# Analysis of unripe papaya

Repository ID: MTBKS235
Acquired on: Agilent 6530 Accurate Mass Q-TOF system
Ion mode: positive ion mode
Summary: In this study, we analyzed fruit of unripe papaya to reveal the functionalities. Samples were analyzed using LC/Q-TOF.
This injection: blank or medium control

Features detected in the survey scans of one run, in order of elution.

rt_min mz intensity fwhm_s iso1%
11.19 172.972 1.7e3 9 -
11.19 959.965 2.2e3 22 -
11.19 175.018 1.6e3 6 -
11.21 126.966 1.3e3 11 -
11.22 186.967 1.5e3 3 -
11.22 156.973 1.3e3 2 -
11.22 109.944 1.3e3 13 -
11.22 193.046 1.3e3 19 -
11.24 186.959 2.0e3 3 -
11.24 98.977 1.5e3 2 -
11.25 131.932 1.6e3 2 -
11.25 189.968 1.5e3 1 -
11.27 100.936 1.6e3 5 -
11.29 694.140 1.4e3 16 -
11.29 99.927 1.3e3 7 -
11.29 137.964 1.4e3 18 -
11.30 156.969 1.5e3 1 -
11.30 175.016 1.4e3 14 -
11.30 186.966 1.3e3 2 -
11.31 111.983 2.2e3 9 -
11.31 143.033 1.4e3 12 -
11.32 100.932 1.5e3 4 -
11.32 142.053 1.3e3 6 -
11.32 116.978 1.7e3 3 -
11.33 126.966 1.2e3 13 -
11.34 99.925 1.3e3 1 -
11.35 142.053 1.3e3 8 -
11.36 189.972 1.5e3 5 -
11.36 139.966 2.0e3 8 -
11.37 100.936 1.3e3 3 -
11.38 131.930 2.1e3 27 -
11.39 114.982 2.4e3 25 -
11.39 172.973 1.7e3 9 -
11.40 159.969 1.6e3 24 -
11.41 116.983 1.3e3 9 -
11.43 176.028 1.4e3 1 -
11.43 154.966 1.7e3 16 -
11.44 99.927 1.6e3 5 -
11.44 100.935 1.6e3 4 -
11.44 109.944 1.3e3 14 -
